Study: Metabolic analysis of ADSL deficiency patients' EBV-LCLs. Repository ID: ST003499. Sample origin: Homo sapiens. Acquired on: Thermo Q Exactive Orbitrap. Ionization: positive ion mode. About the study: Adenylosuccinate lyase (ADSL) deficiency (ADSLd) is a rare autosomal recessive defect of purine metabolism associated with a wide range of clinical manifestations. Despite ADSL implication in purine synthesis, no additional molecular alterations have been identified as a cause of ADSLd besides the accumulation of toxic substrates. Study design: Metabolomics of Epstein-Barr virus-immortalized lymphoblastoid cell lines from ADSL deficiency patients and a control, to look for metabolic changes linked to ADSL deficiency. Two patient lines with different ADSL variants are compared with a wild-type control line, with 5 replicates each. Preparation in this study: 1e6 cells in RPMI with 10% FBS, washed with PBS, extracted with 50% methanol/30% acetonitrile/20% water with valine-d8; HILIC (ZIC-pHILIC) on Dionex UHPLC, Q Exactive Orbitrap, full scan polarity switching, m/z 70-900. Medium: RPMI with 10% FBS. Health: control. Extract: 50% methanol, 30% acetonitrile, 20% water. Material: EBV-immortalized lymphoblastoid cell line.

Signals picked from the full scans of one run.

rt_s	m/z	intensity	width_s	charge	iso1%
210	149.100	1.0e5	44	-	-
210	137.046	1.0e5	10	-	-
210	219.136	9.2e4	9	-	-
210	212.110	8.5e4	26	-	-
211	241.155	9.9e5	176	-	-
211	115.063	6.1e5	12	-	-
211	115.087	4.0e5	11	-	-
211	177.075	3.7e5	12	-	-
211	276.155	3.2e5	11	-	-
211	186.076	2.3e5	61	-	-
211	249.107	2.3e5	10	-	-
211	137.069	1.7e5	7	-	-
211	352.165	1.5e5	21	-	-
211	372.186	1.3e5	25	-	-
211	159.065	1.1e5	15	-	-
211	279.131	1.0e5	5	-	-
211	185.117	8.6e4	19	-	-
211	223.169	8.6e4	17	-	-
212	86.096	8.7e5	5	-	-
212	158.118	3.8e5	19	-	-
212	146.118	2.4e5	14	-	-
212	235.129	2.3e5	11	-	-
212	263.124	2.2e5	13	-	-
212	217.015	1.1e5	7	-	-
212	440.066	1.0e5	10	-	-
212	115.050	8.4e4	14	-	-
213	166.073	7.2e5	13	-	-
213	229.155	3.8e5	16	-	-
213	181.122	9.8e4	23	-	-
215	229.272	3.1e5	39	-	-
215	220.182	9.6e4	72	-	-
215	319.055	8.9e4	19	-	-
216	114.091	1.1e6	19	-	-
216	251.135	8.0e5	14	1	9
216	242.158	1.5e5	86	-	-
216	107.967	1.3e5	11	-	-
216	147.113	1.3e5	25	-	-
216	227.075	1.0e5	9	-	-
216	333.189	8.7e4	10	-	-
217	191.103	8.0e5	13	1	9
217	286.201	1.2e5	22	-	-
217	145.061	1.2e5	14	-	-
217	537.166	1.0e5	28	-	-
217	250.043	1.0e5	15	-	-
217	177.055	8.9e4	111	-	-
218	189.073	4.7e5	15	-	-
218	210.050	1.8e5	16	-	-
218	166.078	1.5e5	14	-	-
218	188.035	1.4e5	11	-	-
220	150.076	3.0e5	15	-	-
220	218.110	9.2e4	13	-	-
221	207.113	4.3e5	18	-	-
221	203.103	4.1e5	24	-	-
221	98.984	2.9e5	30	-	-
221	149.060	1.3e5	16	-	-
221	275.258	1.1e5	9	-	-
221	263.110	9.5e4	5	-	-
221	168.102	8.3e4	10	-	-
222	103.054	4.7e5	19	-	-
222	118.065	3.0e5	14	-	-
222	144.081	1.9e5	16	-	-
222	190.086	1.6e5	18	-	-
222	169.097	1.6e5	22	-	-
222	212.128	1.3e5	28	-	-
222	131.049	1.2e5	14	-	-
222	107.049	1.1e5	15	-	-
222	210.134	1.0e5	20	-	-
222	159.113	1.0e5	19	-	-
222	221.092	9.8e4	32	-	-
222	245.113	8.3e4	17	-	-
224	240.104	2.1e5	25	-	-
224	178.086	1.1e5	10	-	-
224	212.112	1.1e5	13	-	-
224	270.148	1.0e5	13	-	-
224	323.062	9.0e4	15	-	-
224	273.134	8.4e4	43	-	-
225	342.169	6.4e5	27	1	13
225	450.194	3.3e5	11	-	-
225	477.205	2.7e5	12	-	-
225	245.150	1.2e5	48	-	-
225	153.091	9.2e4	27	-	-
225	326.146	8.8e4	9	-	-
226	302.114	8.1e5	25	1	13
226	499.187	6.8e5	24	1	16
226	277.062	4.1e5	27	-	-
226	404.185	3.2e5	13	1	26
226	98.984	2.7e5	10	-	-
226	168.093	1.5e5	10	-	-
226	494.158	1.5e5	30	-	-
226	521.168	1.4e5	25	-	-
226	212.063	1.1e5	5	-	-
226	166.107	1.0e5	18	-	-
226	242.284	9.7e4	27	-	-
226	409.211	9.3e4	18	-	-
226	217.069	9.1e4	43	-	-
227	283.070	6.7e5	30	-	-
227	472.176	4.2e5	30	-	-
227	368.047	1.1e5	23	-	-
227	287.121	1.0e5	24	-	-
229	227.139	1.6e5	45	-	-
229	247.129	9.3e4	29	-	-
229	251.124	8.7e4	13	-	-
230	258.991	1.5e5	15	-	-
230	543.150	9.2e4	14	-	-
230	302.147	8.2e4	28	-	-
231	205.119	4.0e5	14	-	-
231	248.160	9.3e4	15	-	-
232	139.098	3.1e5	15	-	-
232	131.118	1.6e5	20	-	-
232	342.202	1.3e5	42	-	-
232	262.124	8.8e4	25	-	-
234	105.074	3.3e5	171	-	-
234	240.171	1.6e5	45	-	-
234	320.243	1.2e5	32	-	-
234	198.088	1.1e5	24	-	-
235	141.114	9.2e5	43	1	8
235	175.002	2.9e5	14	-	-
235	275.104	2.5e5	53	-	-
235	228.084	9.8e4	16	-	-
235	177.087	9.5e4	11	-	-
235	259.092	9.2e4	6	-	-
236	216.066	7.9e5	44	-	-
236	261.121	7.2e5	49	-	-
236	200.054	6.4e5	14	-	-
236	325.038	3.6e5	29	-	-
236	98.984	2.7e5	11	-	-
236	303.056	2.1e5	25	-	-
236	138.043	1.3e5	13	-	-
236	115.075	9.5e4	9	-	-
236	275.258	8.5e4	25	-	-
236	297.159	8.3e4	15	-	-
238	199.069	1.1e5	13	-	-
238	324.096	1.0e5	22	-	-
238	295.066	9.5e4	5	-	-
239	112.051	1.1e6	6	-	-
239	434.094	1.7e5	24	-	-
239	178.072	1.1e5	9	-	-
240	184.061	1.5e5	32	-	-
240	406.203	1.4e5	51	-	-
240	194.102	1.4e5	16	-	-
240	225.123	1.2e5	40	-	-
240	473.178	9.3e4	25	-	-
240	315.116	8.8e4	23	-	-
241	262.165	2.0e5	23	-	-
241	201.124	1.7e5	39	-	-
243	187.108	5.1e5	38	-	-
243	202.071	1.7e5	32	-	-
243	134.081	1.3e5	22	-	-
243	278.097	9.1e4	8	-	-
243	174.149	8.6e4	16	-	-
244	144.102	1.1e6	16	1	9
244	323.181	1.0e6	24	1	16
244	111.044	1.3e5	35	-	-
245	298.083	1.7e5	18	-	-
245	215.040	1.5e5	29	-	-
245	164.067	9.5e4	30	-	-
246	228.098	8.2e5	15	-	-
246	277.105	1.5e5	18	-	-
246	233.113	9.4e4	15	-	-
246	483.408	9.1e4	47	-	-
248	98.984	2.5e5	9	-	-
248	195.996	2.2e5	34	-	-
249	234.145	6.5e5	16	-	-
249	250.080	6.3e5	15	-	-
249	280.175	2.8e5	24	-	-
249	76.076	1.9e5	16	-	-
249	370.200	1.9e5	14	-	-
249	198.124	1.2e5	11	-	-
249	117.102	1.1e5	16	-	-
249	115.095	8.6e4	15	-	-
249	214.117	8.4e4	49	-	-
250	266.134	2.8e5	19	-	-
250	279.978	1.2e5	15	-	-
250	537.166	9.5e4	42	-	-
250	288.144	8.5e4	31	-	-
251	250.051	5.4e5	81	-	-
251	174.014	3.0e5	29	-	-
251	164.092	2.7e5	16	-	-
251	217.118	2.6e5	56	-	-
251	244.118	1.2e5	9	-	-
251	268.154	9.7e4	33	-	-
251	476.062	9.3e4	18	-	-
251	138.091	8.6e4	39	-	-
253	211.069	3.7e5	31	-	-
253	193.095	3.2e5	48	-	-
253	236.073	2.7e5	82	-	-
253	132.094	1.6e5	15	-	-
253	214.253	1.0e5	9	-	-
253	395.356	9.5e4	25	-	-
253	462.097	8.4e4	18	-	-
254	132.096	3.9e5	18	-	-
254	132.117	2.7e5	14	-	-
254	385.101	2.0e5	26	-	-
254	190.090	1.2e5	14	-	-
254	350.192	1.0e5	9	-	-
254	782.566	1.0e5	10	-	-
254	252.159	8.1e4	13	-	-
255	214.006	1.4e5	33	-	-
255	149.117	1.4e5	10	-	-
255	251.175	1.2e5	15	-	-
